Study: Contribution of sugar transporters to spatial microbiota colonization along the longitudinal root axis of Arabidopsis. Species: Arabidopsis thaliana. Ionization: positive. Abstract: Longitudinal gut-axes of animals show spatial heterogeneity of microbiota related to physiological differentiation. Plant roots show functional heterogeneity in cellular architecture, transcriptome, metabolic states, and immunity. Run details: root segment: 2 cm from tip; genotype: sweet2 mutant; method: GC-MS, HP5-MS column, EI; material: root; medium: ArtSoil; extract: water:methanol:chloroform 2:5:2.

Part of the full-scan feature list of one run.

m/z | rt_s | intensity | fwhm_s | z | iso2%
118.0 | 428 | 3.2e4 | 2 | - | -
116.0 | 428 | 2.9e4 | 2 | - | -
175.0 | 428 | 2.8e4 | 1 | - | -
61.0 | 428 | 2.7e4 | 2 | 1 | -
144.0 | 428 | 2.2e4 | 1 | - | -
71.0 | 428 | 2.1e4 | 2 | - | -
164.0 | 428 | 1.5e4 | 1 | - | -
85.1 | 428 | 1.1e4 | 2 | - | -
113.0 | 428 | 9.1e3 | 2 | - | -
147.1 | 428 | 4.0e6 | 2 | 1 | 9
133.0 | 428 | 1.4e6 | 1 | 1 | 8
220.1 | 428 | 1.0e6 | 1 | 1 | 9
235.1 | 428 | 9.7e5 | 1 | 1 | 9
146.1 | 428 | 5.6e5 | 1 | - | -
160.0 | 428 | 3.5e5 | 1 | 1 | 25
131.0 | 428 | 2.4e5 | 2 | - | -
205.1 | 428 | 1.7e5 | 2 | 1 | 13
190.1 | 428 | 1.7e5 | 2 | 1 | 9
174.0 | 428 | 1.2e5 | 1 | - | -
117.0 | 428 | 9.0e4 | 1 | - | -
132.0 | 428 | 8.3e4 | 1 | - | -
163.0 | 428 | 7.0e4 | 1 | - | -
158.0 | 428 | 1.6e4 | 2 | - | -
188.0 | 428 | 1.6e4 | 2 | - | -
176.0 | 428 | 1.5e4 | 2 | - | -
99.1 | 428 | 1.2e4 | 2 | - | -
114.0 | 428 | 9.3e3 | 2 | - | -
155.0 | 429 | 5.6e4 | 1 | 1 | 7
355.1 | 429 | 4.4e4 | 1 | 1 | 26
267.0 | 429 | 3.5e4 | 1 | 1 | 18
81.0 | 429 | 1.2e4 | 2 | - | -
113.0 | 430 | 9.8e3 | 2 | - | -
71.1 | 432 | 2.3e4 | 2 | - | -
86.1 | 436 | 1.1e4 | 2 | - | -
355.1 | 437 | 1.4e4 | 1 | 1 | 25
267.0 | 437 | 1.3e4 | 1 | 1 | 15
187.1 | 443 | 1.6e4 | 1 | 1 | 6
117.0 | 443 | 1.2e4 | 1 | - | -
180.0 | 448 | 1.8e4 | 1 | 1 | 5
281.0 | 451 | 1.4e5 | 1 | 1 | 18
369.1 | 451 | 5.1e4 | 1 | 1 | 24
207.0 | 451 | 1.9e4 | 2 | 1 | 14
265.0 | 451 | 1.4e4 | 1 | 1 | -
249.0 | 451 | 9.4e3 | 1 | 1 | -
241.0 | 454 | 2.6e4 | 1 | 1 | 9
184.0 | 458 | 2.2e4 | 2 | 1 | 5
73.1 | 460 | 3.7e5 | 1 | 1 | -
89.0 | 460 | 7.6e4 | 1 | 1 | 6
103.0 | 460 | 1.5e4 | 2 | - | -
146.0 | 460 | 1.2e4 | 2 | - | -
102.0 | 460 | 1.2e4 | 1 | - | -
119.1 | 460 | 1.1e4 | 1 | 1 | 9
132.1 | 461 | 5.6e5 | 1 | 1 | -
86.0 | 461 | 1.2e4 | 1 | - | -
191.1 | 461 | 1.1e4 | 1 | 1 | 14
211.0 | 461 | 1.2e4 | 1 | 1 | 8
71.1 | 464 | 8.3e4 | 1 | - | -
85.1 | 464 | 5.1e4 | 1 | 1 | -
70.1 | 464 | 1.8e4 | 2 | - | -
98.1 | 464 | 1.3e4 | 1 | - | -
99.1 | 464 | 1.3e4 | 2 | - | -
170.2 | 464 | 1.2e4 | 2 | 1 | -
84.1 | 464 | 1.2e4 | 1 | - | -
113.1 | 464 | 1.0e4 | 2 | 1 | -
112.0 | 468 | 9.1e3 | 2 | - | -
228.1 | 475 | 2.5e5 | 1 | 1 | 5
73.1 | 475 | 2.1e5 | 2 | 1 | -
134.0 | 475 | 8.8e4 | 1 | 1 | 21
110.0 | 475 | 6.9e4 | 1 | 1 | -
77.0 | 475 | 5.9e4 | 2 | - | -
72.1 | 475 | 1.2e4 | 2 | - | -
285.1 | 475 | 1.1e4 | 1 | 1 | 7
184.0 | 475 | 1.2e5 | 1 | 1 | 4
215.1 | 476 | 9.6e3 | 1 | 1 | 6
281.0 | 478 | 6.3e4 | 1 | 1 | 18
369.1 | 478 | 1.9e4 | 1 | 1 | 26
117.0 | 478 | 1.2e4 | 2 | - | -
156.0 | 479 | 9.8e3 | 2 | 1 | 8
144.1 | 479 | 6.4e4 | 2 | 1 | 8
218.1 | 479 | 1.5e4 | 2 | 1 | 12
169.0 | 482 | 1.6e4 | 2 | 1 | 9
169.0 | 485 | 1.7e4 | 2 | 1 | 6
281.0 | 490 | 1.7e5 | 1 | 1 | 18
73.1 | 490 | 9.3e4 | 2 | - | -
369.1 | 490 | 5.6e4 | 1 | 1 | 22
207.0 | 490 | 2.3e4 | 2 | 1 | 15
265.0 | 490 | 1.5e4 | 2 | 1 | 29
74.0 | 490 | 1.2e4 | 2 | - | -
249.0 | 490 | 1.1e4 | 2 | 1 | -
189.1 | 490 | 5.4e4 | 1 | 1 | 17
146.1 | 490 | 1.0e4 | 2 | - | -
171.1 | 490 | 8.7e4 | 2 | 1 | 13
99.0 | 490 | 1.7e4 | 2 | - | -
73.1 | 496 | 9.8e4 | 2 | 1 | -
117.1 | 496 | 4.6e4 | 2 | 1 | 10
116.0 | 496 | 2.3e4 | 1 | - | -
103.0 | 496 | 1.3e4 | 1 | 1 | -
131.1 | 497 | 6.1e4 | 2 | 1 | 11
179.0 | 499 | 1.2e5 | 1 | 1 | 5
105.0 | 499 | 6.2e4 | 2 | 1 | -
135.0 | 499 | 6.0e4 | 1 | 1 | 5
77.0 | 499 | 4.8e4 | 2 | - | -
194.0 | 499 | 1.2e4 | 1 | 1 | 7
110.0 | 500 | 1.3e4 | 2 | 1 | -
175.1 | 505 | 2.4e5 | 2 | 1 | 1
190.1 | 505 | 4.4e4 | 2 | 1 | 2
91.1 | 505 | 1.3e4 | 2 | 1 | -
65.0 | 505 | 1.0e4 | 1 | - | -
71.1 | 507 | 9.5e3 | 2 | - | -
85.1 | 507 | 1.3e4 | 2 | - | -
201.1 | 508 | 3.1e4 | 1 | 1 | 6
117.0 | 508 | 2.1e4 | 2 | 1 | -
132.0 | 508 | 9.4e3 | 2 | - | -
228.0 | 509 | 1.1e4 | 1 | 1 | 8
131.0 | 510 | 2.8e4 | 2 | - | -
84.1 | 511 | 2.4e4 | 1 | - | -
174.1 | 514 | 2.0e5 | 1 | 1 | 8
73.1 | 514 | 6.4e4 | 2 | - | -
100.0 | 514 | 2.4e4 | 2 | 1 | 10
86.0 | 514 | 2.1e4 | 1 | - | -
133.0 | 514 | 1.1e4 | 2 | - | -
158.1 | 517 | 2.2e4 | 2 | 1 | 4
71.1 | 518 | 2.3e4 | 2 | - | -
85.1 | 518 | 1.7e4 | 2 | - | -
204.1 | 519 | 1.6e4 | 1 | - | -
129.0 | 519 | 1.3e4 | 1 | - | -
205.1 | 519 | 1.7e5 | 1 | 1 | -
117.0 | 519 | 6.8e4 | 2 | 1 | -
103.0 | 519 | 6.2e4 | 2 | 1 | -
218.1 | 519 | 3.8e4 | 1 | 1 | 10
72.1 | 519 | 3.3e4 | 2 | - | -
87.0 | 519 | 1.4e4 | 2 | - | -
203.1 | 519 | 1.1e4 | 2 | - | -
116.0 | 519 | 9.6e3 | 2 | - | -
73.1 | 519 | 1.3e6 | 2 | 1 | 8
147.0 | 519 | 4.0e5 | 2 | 1 | 10
207.0 | 519 | 3.6e5 | 1 | 1 | 17
133.0 | 519 | 2.9e5 | 1 | 1 | -
193.0 | 519 | 2.5e5 | 1 | 1 | 22
191.0 | 519 | 2.1e5 | 1 | 1 | -
225.0 | 519 | 1.8e5 | 1 | 1 | -
211.0 | 519 | 1.7e5 | 1 | 1 | 9
135.0 | 519 | 9.9e4 | 1 | 1 | 30
131.0 | 519 | 8.7e4 | 1 | - | -
189.0 | 519 | 6.1e4 | 1 | 1 | -
151.0 | 519 | 5.9e4 | 1 | 1 | 13
77.0 | 519 | 5.7e4 | 2 | - | -
115.0 | 519 | 4.2e4 | 1 | - | -
119.0 | 519 | 4.1e4 | 1 | - | -
180.9 | 519 | 3.5e4 | 1 | 1 | 25
177.0 | 519 | 3.4e4 | 1 | - | -
121.0 | 519 | 2.5e4 | 1 | 1 | 29
164.9 | 519 | 2.5e4 | 1 | 1 | -
105.0 | 519 | 2.1e4 | 2 | - | -
132.0 | 519 | 1.6e4 | 2 | - | -
162.9 | 519 | 1.6e4 | 1 | 1 | -
61.0 | 519 | 1.3e4 | 1 | 1 | 23
197.0 | 519 | 1.0e4 | 1 | 1 | -
89.0 | 519 | 9.9e3 | 2 | - | -
178.0 | 519 | 9.2e3 | 2 | - | -
299.1 | 519 | 6.8e6 | 1 | 1 | 15
314.1 | 519 | 1.5e6 | 1 | 1 | 14
283.0 | 519 | 4.4e5 | 1 | 1 | 14
227.0 | 519 | 5.4e4 | 1 | 1 | 8
269.0 | 519 | 5.3e4 | 1 | 1 | 13
221.1 | 519 | 5.0e4 | 1 | 1 | 22
179.0 | 519 | 3.0e4 | 1 | - | -
253.0 | 519 | 2.5e4 | 1 | 1 | -
267.0 | 519 | 2.3e4 | 1 | 1 | -
255.0 | 519 | 1.9e4 | 1 | 1 | 13
166.9 | 519 | 1.4e4 | 1 | 1 | 14
107.0 | 519 | 1.1e4 | 2 | - | -
173.0 | 524 | 1.7e4 | 2 | 1 | -
171.0 | 525 | 1.0e4 | 2 | - | -
183.0 | 528 | 1.5e4 | 2 | - | -
158.1 | 532 | 1.5e4 | 2 | 1 | 6
117.0 | 540 | 1.1e4 | 2 | - | -
112.0 | 540 | 1.1e4 | 1 | 1 | -
174.1 | 541 | 2.8e4 | 1 | 1 | 10
247.1 | 542 | 1.5e4 | 2 | - | -
341.0 | 545 | 6.6e4 | 1 | 1 | 24
73.1 | 545 | 5.3e4 | 2 | 1 | -
429.1 | 545 | 3.0e4 | 1 | 1 | -
325.0 | 545 | 1.4e4 | 1 | 1 | 25
431.1 | 545 | 1.0e4 | 1 | 1 | 14
71.1 | 548 | 9.1e3 | 2 | - | -
227.1 | 556 | 1.0e4 | 1 | 1 | 6
189.0 | 557 | 1.3e4 | 1 | 1 | 22
292.1 | 557 | 1.2e4 | 1 | 1 | 14
184.0 | 559 | 1.1e4 | 2 | 1 | 9
245.1 | 562 | 1.1e4 | 1 | 1 | 12
221.1 | 567 | 1.3e4 | 1 | 1 | 12
215.1 | 570 | 4.1e4 | 1 | 1 | 5
132.0 | 570 | 1.4e4 | 1 | - | -
73.1 | 570 | 6.2e4 | 2 | 1 | -
115.1 | 571 | 4.2e5 | 1 | 1 | 7
145.1 | 571 | 4.2e5 | 1 | 1 | -
97.1 | 571 | 4.0e5 | 1 | 1 | 3
127.1 | 571 | 2.3e5 | 1 | - | -
129.1 | 571 | 1.7e5 | 1 | 1 | 15
69.1 | 571 | 1.4e5 | 2 | - | -
111.1 | 571 | 9.3e4 | 1 | 1 | 30
109.1 | 571 | 8.3e4 | 1 | - | -
128.1 | 571 | 8.3e4 | 1 | - | -
72.1 | 571 | 5.8e4 | 2 | - | -
71.1 | 571 | 5.4e4 | 1 | - | -
83.1 | 571 | 4.0e4 | 1 | - | -
87.1 | 571 | 3.5e4 | 1 | 1 | 20
85.1 | 571 | 2.9e4 | 1 | - | -
201.2 | 571 | 2.7e4 | 1 | 1 | 3
114.1 | 571 | 2.5e4 | 2 | - | -
95.1 | 571 | 1.9e4 | 1 | - | -
70.1 | 571 | 1.8e4 | 2 | - | -
110.1 | 571 | 1.7e4 | 1 | - | -
96.1 | 571 | 1.7e4 | 2 | - | -
82.1 | 571 | 1.4e4 | 1 | - | -
84.1 | 571 | 2.5e4 | 2 | - | -
193.0 | 576 | 2.0e4 | 2 | 1 | 8
119.0 | 576 | 1.4e4 | 2 | 1 | -
149.0 | 576 | 2.1e4 | 2 | 1 | -
204.1 | 576 | 1.2e5 | 1 | 1 | 8
218.1 | 576 | 7.2e4 | 1 | 1 | 9
73.1 | 576 | 6.1e4 | 2 | 1 | -
100.0 | 576 | 1.6e4 | 2 | - | -
188.0 | 576 | 1.2e4 | 1 | - | -
156.1 | 579 | 2.4e4 | 1 | 1 | 5
141.1 | 583 | 1.4e4 | 1 | 1 | 9
221.1 | 588 | 9.8e3 | 2 | 1 | 16
117.0 | 589 | 1.3e4 | 2 | - | -
201.1 | 590 | 2.6e4 | 1 | 1 | 8
145.1 | 590 | 1.2e4 | 2 | - | -
117.0 | 594 | 2.5e4 | 2 | 1 | 10
220.1 | 594 | 1.0e4 | 1 | - | -
73.1 | 594 | 5.2e4 | 2 | 1 | -
218.1 | 594 | 4.1e4 | 1 | - | -
219.1 | 594 | 3.8e4 | 2 | - | -
291.1 | 594 | 1.6e4 | 2 | - | -
101.1 | 594 | 1.2e4 | 2 | - | -
292.1 | 594 | 9.9e3 | 1 | - | -
71.1 | 594 | 1.7e4 | 1 | - | -
85.1 | 594 | 1.2e4 | 1 | - | -
128.1 | 594 | 1.0e4 | 2 | - | -
221.1 | 599 | 5.7e4 | 2 | 1 | 14
73.1 | 599 | 4.9e4 | 2 | - | -
281.1 | 599 | 1.9e4 | 2 | 1 | -
267.0 | 599 | 1.2e4 | 2 | 1 | 18
355.1 | 600 | 1.2e4 | 2 | 1 | 25
145.1 | 602 | 1.3e4 | 2 | - | -
72.0 | 602 | 1.2e4 | 2 | - | -
201.1 | 602 | 3.2e4 | 2 | 1 | 7
220.1 | 604 | 1.2e4 | 2 | 1 | 11
160.0 | 613 | 1.0e4 | 2 | 1 | 7
218.1 | 623 | 1.9e4 | 2 | 1 | 11
243.1 | 628 | 2.0e4 | 2 | 1 | 12
155.1 | 646 | 3.2e4 | 2 | 1 | 6
281.0 | 653 | 1.9e4 | 2 | 1 | 17
149.0 | 655 | 1.9e4 | 3 | 1 | -
73.1 | 655 | 1.3e5 | 2 | 1 | -
233.1 | 655 | 5.5e4 | 2 | 1 | 9
245.1 | 655 | 2.8e4 | 2 | 1 | 12
189.1 | 655 | 2.2e4 | 2 | - | -
133.0 | 655 | 2.1e4 | 2 | - | -
190.1 | 655 | 1.9e4 | 2 | - | -
191.1 | 655 | 1.6e4 | 2 | - | -
101.0 | 655 | 1.1e4 | 2 | 1 | -
175.0 | 655 | 1.3e4 | 2 | 1 | 21
335.1 | 656 | 1.2e4 | 2 | 1 | 18
73.1 | 661 | 4.7e4 | 2 | - | -
117.1 | 661 | 2.8e4 | 2 | 1 | 9
116.0 | 661 | 1.6e4 | 2 | - | -
109.1 | 666 | 1.1e4 | 2 | - | -
159.1 | 666 | 1.3e5 | 2 | 1 | 5
73.1 | 666 | 9.2e4 | 2 | 1 | -
83.1 | 666 | 8.0e4 | 2 | 1 | 3
155.1 | 666 | 7.4e4 | 2 | 1 | 5
97.1 | 666 | 7.2e4 | 2 | 1 | 7
75.0 | 666 | 6.7e4 | 2 | - | -
216.1 | 666 | 4.6e4 | 2 | 1 | 6
143.0 | 666 | 4.3e4 | 2 | 1 | 26
245.1 | 666 | 4.1e4 | 2 | 1 | 7
215.1 | 666 | 4.0e4 | 2 | - | -
69.0 | 666 | 3.6e4 | 2 | - | -
117.0 | 666 | 3.1e4 | 2 | 1 | 10
139.1 | 666 | 2.8e4 | 2 | 1 | 29
125.1 | 666 | 1.9e4 | 2 | - | -
127.1 | 666 | 1.8e4 | 2 | 1 | -
213.1 | 666 | 1.7e4 | 2 | - | -
129.0 | 666 | 1.4e4 | 2 | - | -
229.1 | 666 | 1.0e4 | 2 | 1 | -
111.1 | 667 | 1.9e4 | 2 | 1 | -
231.1 | 667 | 1.8e4 | 2 | 1 | 9
191.1 | 667 | 1.4e4 | 2 | 1 | -
232.1 | 675 | 1.5e5 | 2 | 1 | 9
218.1 | 675 | 2.8e4 | 2 | 1 | 10
100.0 | 675 | 2.5e4 | 2 | - | -
202.0 | 675 | 1.2e4 | 2 | - | -
188.1 | 675 | 1.2e4 | 2 | - | -
73.1 | 675 | 1.1e5 | 3 | 1 | -
156.1 | 676 | 2.4e5 | 2 | 1 | 5
258.1 | 676 | 2.5e4 | 2 | 1 | 11
230.1 | 676 | 2.1e4 | 2 | - | -
174.1 | 679 | 5.7e4 | 2 | 1 | 9
304.1 | 680 | 1.8e4 | 2 | 1 | 15
73.0 | 683 | 5.9e4 | 3 | - | -
97.1 | 683 | 3.9e4 | 2 | 1 | 19
83.1 | 683 | 1.6e4 | 2 | - | -
111.1 | 683 | 1.2e4 | 2 | 1 | -
139.1 | 683 | 9.1e3 | 2 | 1 | 22
173.1 | 683 | 4.9e4 | 2 | 1 | 7
155.1 | 683 | 3.5e4 | 2 | 1 | -
117.0 | 683 | 2.6e4 | 2 | 1 | 11
159.1 | 683 | 1.7e4 | 2 | 1 | 7
245.1 | 683 | 1.6e4 | 2 | 1 | 8
157.0 | 683 | 1.5e4 | 2 | 1 | -
231.1 | 683 | 1.5e4 | 2 | 1 | 8
213.1 | 683 | 1.3e4 | 2 | 1 | -
115.1 | 683 | 1.0e4 | 2 | - | -
229.2 | 683 | 1.6e4 | 2 | 1 | -
314.1 | 684 | 2.1e4 | 2 | 1 | 16
66.0 | 686 | 1.1e4 | 162 | - | -
263.2 | 688 | 1.4e5 | 2 | 1 | 6
278.2 | 688 | 2.4e4 | 2 | 1 | 7
239.0 | 691 | 2.1e4 | 1 | 1 | 10
342.1 | 691 | 1.1e4 | 2 | 1 | 17
221.1 | 697 | 3.5e4 | 2 | 1 | 15
207.0 | 697 | 1.8e4 | 27 | - | -
363.1 | 707 | 1.8e4 | 2 | 1 | 6
383.2 | 707 | 2.0e4 | 2 | 1 | 12
174.1 | 708 | 7.3e4 | 2 | 1 | 5
133.0 | 708 | 1.6e4 | 3 | - | -
148.1 | 708 | 1.8e5 | 2 | 1 | -
306.1 | 716 | 1.3e4 | 2 | 1 | 18
117.0 | 716 | 1.5e4 | 2 | - | -
205.1 | 716 | 1.3e4 | 2 | 1 | -
156.0 | 722 | 9.7e3 | 2 | - | -
342.2 | 722 | 4.0e4 | 2 | 1 | 14
239.0 | 722 | 2.9e4 | 2 | 1 | 10
246.1 | 730 | 6.6e4 | 2 | 1 | 9
128.1 | 730 | 1.6e4 | 2 | - | -
156.1 | 730 | 1.4e4 | 2 | 1 | 16
117.0 | 743 | 1.6e4 | 2 | 1 | -
257.2 | 743 | 1.6e4 | 2 | 1 | 10
355.1 | 750 | 1.2e4 | 2 | 1 | 24
116.1 | 760 | 1.9e4 | 2 | - | -
231.1 | 760 | 1.6e4 | 2 | - | -
132.1 | 760 | 1.2e4 | 2 | - | -
73.1 | 760 | 4.6e4 | 4 | - | -
141.1 | 760 | 1.3e4 | 2 | - | -
117.0 | 760 | 1.1e4 | 3 | - | -
103.0 | 769 | 1.0e4 | 3 | 1 | -
173.1 | 771 | 1.4e4 | 2 | 1 | 9
156.0 | 771 | 9.2e3 | 2 | - | -
277.2 | 775 | 2.1e4 | 2 | 1 | -
292.2 | 775 | 1.1e4 | 2 | 1 | 8
97.1 | 778 | 1.6e4 | 2 | 1 | 25
160.1 | 778 | 1.2e4 | 2 | - | -
73.1 | 782 | 5.2e4 | 2 | - | -
204.1 | 782 | 4.6e4 | 1 | 1 | 9
217.1 | 782 | 4.1e4 | 1 | 1 | 10
333.2 | 782 | 9.9e3 | 2 | 1 | 17
191.0 | 782 | 9.5e3 | 2 | 1 | -
242.2 | 784 | 9.7e3 | 2 | - | -
221.1 | 785 | 1.6e4 | 2 | 1 | 15
73.1 | 795 | 1.7e5 | 2 | 1 | -
218.1 | 795 | 4.6e4 | 2 | - | -
227.1 | 795 | 4.5e4 | 2 | 1 | 26
203.1 | 795 | 4.2e4 | 2 | - | -
204.1 | 795 | 3.5e4 | 2 | - | -
189.0 | 795 | 3.4e4 | 2 | - | -
317.2 | 795 | 2.1e4 | 2 | 1 | -
156.1 | 795 | 1.9e4 | 2 | - | -
155.1 | 795 | 1.5e4 | 2 | - | -
128.1 | 795 | 1.2e4 | 2 | - | -
190.0 | 795 | 9.5e3 | 2 | - | -
217.1 | 795 | 1.6e5 | 2 | - | -
205.1 | 795 | 8.8e4 | 2 | 1 | -
319.2 | 795 | 7.5e4 | 2 | 1 | 16
103.0 | 795 | 6.6e4 | 2 | 1 | 7
307.2 | 795 | 4.8e4 | 2 | 1 | 15
129.1 | 795 | 4.3e4 | 2 | 1 | -
117.0 | 795 | 2.6e4 | 3 | 1 | 11
133.0 | 795 | 1.9e4 | 2 | - | -
219.1 | 795 | 1.7e4 | 2 | 1 | -
191.1 | 795 | 1.7e4 | 2 | 1 | 13
277.1 | 795 | 1.4e4 | 2 | 1 | 19
243.1 | 795 | 1.2e4 | 2 | - | -
332.1 | 795 | 1.2e4 | 2 | 1 | -
157.0 | 795 | 1.2e4 | 2 | - | -
117.1 | 805 | 1.5e4 | 3 | 1 | -
171.1 | 810 | 2.1e4 | 2 | 1 | 15
243.1 | 810 | 2.0e4 | 2 | 1 | -
217.1 | 811 | 2.5e4 | 3 | - | -
333.1 | 811 | 1.2e4 | 2 | - | -
292.1 | 811 | 1.1e4 | 3 | - | -
205.1 | 811 | 2.2e4 | 3 | 1 | -
103.0 | 811 | 1.2e4 | 3 | - | -
299.0 | 812 | 1.1e4 | 1 | 1 | -
357.1 | 812 | 9.1e3 | 2 | 1 | 15
100.0 | 813 | 1.2e4 | 3 | - | -
156.1 | 813 | 2.2e5 | 2 | 1 | 5
